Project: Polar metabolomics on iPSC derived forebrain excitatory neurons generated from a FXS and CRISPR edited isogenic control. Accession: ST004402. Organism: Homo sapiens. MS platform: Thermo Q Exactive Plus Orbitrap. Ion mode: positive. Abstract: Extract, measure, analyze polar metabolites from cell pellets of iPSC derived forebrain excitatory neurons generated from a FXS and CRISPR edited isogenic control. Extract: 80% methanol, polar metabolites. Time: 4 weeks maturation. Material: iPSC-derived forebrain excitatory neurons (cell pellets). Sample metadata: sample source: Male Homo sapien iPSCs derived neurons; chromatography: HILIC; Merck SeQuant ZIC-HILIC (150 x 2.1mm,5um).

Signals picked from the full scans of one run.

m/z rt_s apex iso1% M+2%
209.138 141 4.4e7 10 1
226.165 141 5.9e6 10 -
244.191 141 1.9e6 14 -
89.060 141 1.2e6 - -
305.136 141 1.0e6 - -
130.086 141 5.3e5 - -
174.113 141 5.0e5 - -
226.180 142 4.7e6 14 -
231.120 142 2.3e6 10 -
163.112 142 6.0e5 - -
432.280 142 5.4e5 - -
165.031 144 1.9e6 6 -
343.295 144 7.0e5 20 -
309.148 144 5.9e5 - -
388.254 144 5.8e5 17 -
417.154 144 4.8e5 24 -
104.107 146 1.0e7 - -
165.112 146 2.4e6 8 -
344.228 146 6.2e5 - -
149.096 146 5.0e5 - -
86.097 148 9.3e6 5 -
300.202 148 4.6e5 - -
302.196 149 1.9e6 15 -
192.159 149 1.4e6 11 -
174.149 149 6.9e5 - -
283.175 149 5.7e5 - -
239.149 151 1.6e6 12 -
116.071 151 8.7e5 - -
239.139 151 8.4e5 - -
73.077 152 7.7e5 - -
195.123 155 2.7e6 9 -
112.087 157 6.5e5 - -
116.071 158 8.2e5 - -
114.092 159 2.0e7 6 -
104.107 159 1.4e7 6 -
86.097 161 8.2e6 - -
400.101 162 8.4e6 15 -
130.123 162 4.6e5 - -
181.026 164 1.2e6 5 -
86.097 168 7.5e6 - -
338.146 170 1.6e6 16 -
332.331 171 1.0e6 26 -
97.076 172 7.6e5 - -
151.096 174 1.0e6 7 -
143.082 174 6.8e5 - -
130.159 175 9.3e5 - -
154.072 181 9.3e5 - -
224.114 183 6.9e6 10 -
120.102 188 7.2e5 - -
304.300 188 5.9e5 26 -
202.180 190 1.5e6 - -
130.159 190 9.2e5 - -
112.087 194 9.2e5 - -
123.055 196 6.7e6 6 1
90.092 198 1.0e6 - -
104.107 200 1.3e7 - -
74.097 200 4.2e6 - -
73.077 200 1.3e6 - -
97.076 200 9.7e5 - -
120.102 200 7.3e5 - -
130.159 204 9.5e5 - -
90.092 204 8.5e5 - -
167.093 204 5.4e5 8 -
216.123 206 1.2e6 - -
95.061 206 6.1e5 - -
95.061 211 5.2e5 - -
74.097 213 3.9e6 - -
73.077 213 9.7e5 - -
178.123 219 2.1e7 12 -
246.170 219 1.4e6 - -
104.107 222 1.2e7 6 -
97.076 223 1.0e6 - -
111.092 223 5.1e5 - -
86.097 224 5.2e6 - -
95.061 224 6.1e5 - -
90.092 226 9.2e5 - -
121.040 226 4.7e5 9 -
74.097 227 4.2e6 - -
170.081 232 1.2e7 9 1
152.071 232 2.1e6 8 -
157.170 235 5.7e5 11 -
226.118 236 1.2e6 13 -
120.102 236 8.1e5 - -
116.071 236 7.3e5 - -
95.061 236 6.4e5 - -
150.055 239 4.6e5 10 -
74.097 242 4.3e6 - -
86.097 243 4.9e6 - -
284.207 243 6.7e5 - -
95.061 243 6.6e5 - -
72.081 243 4.6e5 - -
112.087 245 1.0e6 - -
150.113 245 6.2e5 9 -
232.154 248 9.7e6 12 1
74.097 249 4.7e6 - -
98.072 249 1.6e6 - -
73.077 249 1.6e6 - -
102.092 249 1.2e6 - -
90.092 249 1.0e6 - -
120.102 249 9.6e5 6 -
202.107 252 1.2e6 - -
144.102 252 4.6e5 - -
74.097 259 4.6e6 - -
186.112 259 5.5e5 9 -
128.954 262 6.1e5 - -
222.116 262 4.8e5 - -
116.071 264 1.2e6 - -
104.107 268 1.1e7 - -
73.077 268 1.3e6 5 -
200.092 274 1.8e7 10 1
116.071 274 1.9e6 - -
171.149 275 2.2e6 - -
136.062 275 2.2e6 - -
73.077 275 1.4e6 - -
220.118 277 1.2e7 10 1
242.100 277 1.4e6 11 -
105.111 277 6.3e5 - -
97.076 278 1.2e6 - -
130.159 278 9.6e5 - -
110.072 278 7.5e5 - -
114.066 278 5.9e5 - -
95.061 280 6.0e5 - -
130.123 280 5.2e5 9 -
73.077 282 1.3e6 - -
90.092 282 1.1e6 - -
83.061 284 5.5e5 - -
113.108 284 4.6e5 - -
74.097 287 4.6e6 - -
114.066 288 3.3e6 5 -
103.055 290 1.9e6 - -
74.097 293 4.8e6 - -
86.097 293 3.6e6 - -
121.084 294 6.5e6 - -
118.065 294 2.1e6 11 10
218.139 294 1.6e6 11 -
144.081 294 1.4e6 - -
116.071 294 1.2e6 - -
90.092 294 1.1e6 - -
88.076 295 2.8e6 - -
120.076 295 5.9e5 - -
130.159 297 8.9e5 - -
166.078 297 4.9e5 - -
120.081 298 1.1e8 0 -
121.084 298 9.3e6 4 -
103.055 298 7.4e6 9 -
118.065 298 3.1e6 7 8
144.081 298 2.0e6 11 -
149.060 298 1.5e6 10 -
131.049 298 1.1e6 12 -
190.086 298 9.6e5 12 -
91.055 298 8.8e5 6 -
107.049 298 7.5e5 7 -
166.086 300 1.0e8 10 -
210.050 300 1.1e6 12 -
73.077 301 1.3e6 - -
234.077 303 4.8e6 7 5
120.085 303 5.3e5 - -
166.092 303 5.0e5 - -
250.051 304 1.8e6 7 -
156.042 306 5.5e5 - -
208.064 306 5.4e5 12 -
88.076 307 4.3e6 - -
97.076 308 9.0e5 - -
445.165 308 4.9e5 19 -
95.061 310 7.0e5 - -
72.081 314 6.8e6 6 -
137.046 314 9.6e5 7 -
117.139 317 8.5e6 8 -
128.954 317 4.8e5 - -
72.081 319 8.1e6 5 -
86.097 319 3.4e6 - -
116.071 319 8.7e5 - -
217.097 319 5.1e5 13 -
120.102 320 9.1e5 - -
136.062 324 1.6e6 - -
169.076 324 4.7e5 - -
90.092 326 1.1e6 - -
95.061 330 1.0e6 8 -
83.061 330 8.8e5 - -
74.097 332 5.7e6 - -
156.077 332 4.0e6 - -
90.092 332 1.3e6 - -
102.092 332 5.9e5 - -
124.087 332 5.6e5 - -
73.077 335 1.0e6 - -
97.076 335 9.0e5 - -
220.069 335 6.0e5 - -
83.061 337 1.5e6 - -
436.186 339 6.1e6 16 5
76.076 339 5.4e5 - -
198.087 340 3.3e8 9 -
110.072 340 2.2e7 6 -
156.077 340 7.2e6 6 -
152.082 340 5.5e6 7 -
180.077 340 5.1e6 8 -
199.084 340 3.1e6 7 -
95.061 340 1.2e6 - -
93.045 340 9.9e5 - -
87.100 342 1.7e6 - -
450.193 342 1.2e6 22 -
239.122 342 9.5e5 - -
239.086 342 5.2e5 - -
239.071 342 5.1e5 - -
174.149 343 7.0e5 - -
284.163 343 6.9e5 - -
975.383 343 6.5e5 - -
477.204 344 3.1e7 17 9
204.123 344 9.7e6 10 -
715.303 344 1.3e6 32 15
239.106 346 3.6e8 8 4
86.097 346 5.0e7 8 -
240.104 346 2.0e6 - -
297.159 346 5.0e5 - -
370.200 347 5.3e6 15 5
106.087 347 6.0e5 - -
132.102 349 8.5e7 0 -
86.097 349 6.1e7 0 -
104.107 349 6.4e6 - -
133.105 349 5.8e6 3 -
533.124 349 7.1e5 - -
737.285 350 2.5e6 32 19
86.097 352 5.5e7 0 -
132.097 352 5.1e5 - -
499.187 353 4.0e6 19 11
759.267 353 4.8e5 30 17
130.159 354 1.7e6 - -
116.071 354 9.6e5 - -
146.060 354 6.1e5 - -
204.087 356 7.0e5 - -
261.088 357 9.5e6 9 5
104.107 357 6.3e6 - -
150.058 357 6.1e6 5 5
277.062 357 2.1e6 - -
443.196 357 1.4e6 26 5
147.113 357 8.5e5 - -
127.087 357 8.3e5 - -
86.097 359 3.2e7 - -
133.032 359 2.4e6 - -
159.092 359 5.0e5 - -
188.071 360 1.6e7 12 -
205.097 360 9.7e6 8 -
283.070 360 6.7e5 - -
472.176 360 5.1e5 20 -
146.060 362 8.6e5 9 -
418.112 365 1.3e6 16 3
198.087 366 5.5e7 9 1
74.097 366 9.6e6 5 -
88.076 366 6.2e6 4 -
171.113 366 4.9e6 8 -
477.204 366 3.6e6 - -
171.149 366 3.4e6 - -
131.118 366 3.1e6 8 -
130.159 366 2.9e6 9 -
144.982 366 2.6e6 - -
166.086 366 2.4e6 - -
204.123 366 2.0e6 - -
120.081 366 1.8e6 9 -
194.118 366 1.5e6 - -
146.980 366 1.2e6 - -
90.092 366 1.1e6 - -
370.200 366 1.1e6 - -
100.112 366 9.8e5 - -
139.050 366 9.6e5 - -
237.090 366 8.1e5 - -
117.139 366 6.8e5 - -
156.991 366 4.6e5 - -
131.118 370 2.2e6 - -
206.104 375 4.7e6 10 -
136.062 375 2.0e6 6 -
113.108 375 7.1e5 - -
115.087 375 4.7e5 - -
95.061 376 7.7e5 - -
157.061 378 5.0e5 8 -
74.097 379 4.8e6 - -
127.087 379 6.2e5 - -
107.061 379 5.1e5 - -
128.954 382 7.5e5 - -
123.040 382 5.3e5 15 17
74.097 383 4.4e6 - -
104.071 383 1.2e6 - -
72.081 388 5.3e6 - -
74.097 388 4.2e6 - -
116.071 388 1.1e6 - -
131.118 389 1.6e6 - -
86.097 391 2.4e6 - -
72.081 392 2.2e7 - -
168.069 392 1.6e6 - -
81.045 392 7.7e5 - -
72.081 394 3.5e7 - -
127.050 394 2.7e6 6 -
162.050 395 6.3e5 - -
132.102 396 1.3e6 - -
174.076 396 7.8e5 11 -
118.086 398 7.8e7 6 -
239.106 398 7.2e6 8 -
198.087 398 4.1e6 - -
276.196 398 1.3e6 18 -
261.088 398 1.3e6 7 -
129.102 398 5.2e5 - -
194.085 401 1.0e6 - -
72.081 402 3.7e7 5 -
90.092 402 1.2e6 - -
113.108 402 9.9e5 9 -
74.097 405 4.4e6 - -
70.066 407 2.4e7 - -
104.107 409 3.3e6 - -
71.069 411 2.5e6 - -
116.076 411 1.7e6 - -
116.064 411 1.2e6 - -
138.053 411 1.2e6 - -
157.097 411 9.8e5 10 -
116.084 411 8.0e5 - -
116.082 411 6.4e5 - -
234.077 412 4.3e6 - -
90.092 412 1.8e6 - -
116.071 414 5.5e8 0 -
117.074 414 3.2e7 2 -
160.035 414 1.6e6 10 -
368.166 414 1.3e6 27 13
384.144 414 8.4e5 17 -
310.107 414 6.5e5 - -
283.132 415 1.0e6 - -
140.068 415 6.0e5 - -
70.066 417 3.6e7 0 -
116.067 417 4.0e6 - -
116.075 417 3.6e6 16 19
71.069 418 2.2e6 - -
116.078 418 9.4e5 - -
116.030 418 6.7e5 - -
116.067 419 3.3e6 - -
250.051 419 1.6e6 - -
182.081 422 2.3e6 12 -
88.076 422 2.1e6 - -
117.068 422 1.1e6 - -
136.076 422 8.6e5 12 -
118.123 424 2.4e6 7 -
165.055 424 7.2e5 13 -
240.095 425 1.1e6 9 -
218.114 428 2.0e6 10 -
87.045 428 9.8e5 - -
74.097 430 4.6e6 - -
122.081 430 3.7e6 4 -
90.092 430 1.2e6 - -
104.071 430 1.1e6 - -
136.062 430 1.1e6 - -
88.076 432 2.9e6 - -
123.041 432 6.4e5 7 21
86.097 434 1.8e6 - -
74.097 435 4.2e6 - -
139.018 435 4.9e5 - -
163.116 437 3.2e6 2 -
87.045 437 2.7e6 6 -
128.954 437 8.2e5 - -
162.112 438 4.3e7 7 1
146.118 438 2.5e7 0 -
123.041 438 6.7e5 7 -
147.121 440 2.1e6 4 -
166.053 440 1.1e6 - -
88.113 441 5.0e5 - -
87.045 443 2.6e6 - -
166.053 447 4.2e6 6 5
74.097 448 4.2e6 - -
136.062 448 1.3e6 7 -
276.196 448 1.2e6 17 -
130.159 448 9.0e5 - -
168.069 448 7.9e5 - -
149.027 448 6.4e5 6 -
74.097 453 4.1e6 7 -
255.101 453 5.8e5 8 -
124.087 454 5.5e5 8 -
168.077 456 5.2e7 8 -
95.061 456 2.9e6 5 -
239.106 456 6.2e5 - -
169.074 456 6.1e5 6 -
294.118 459 4.6e5 15 -
120.056 460 5.0e5 8 -
90.092 464 5.7e5 - -
499.057 466 4.6e5 - -
713.066 467 6.0e5 9 81
338.050 467 5.7e5 - -
446.053 467 4.9e5 - -
340.047 467 4.9e5 - -
711.069 467 4.8e5 - -
74.061 473 5.4e6 - -
239.139 473 5.9e5 14 -
74.061 475 6.9e6 - -
205.068 475 1.4e6 6 -
90.092 475 7.3e5 - -
102.055 476 1.1e7 5 -
74.097 476 3.9e6 - -
132.066 476 7.7e5 - -
212.095 477 2.9e7 8 4
72.081 477 8.2e5 - -
256.093 479 9.3e5 12 -
120.066 480 4.9e7 0 1
102.055 480 1.2e7 5 -
74.061 480 1.2e7 4 -
234.077 480 6.0e6 8 5
121.069 480 2.2e6 15 -
164.029 480 1.3e6 - -
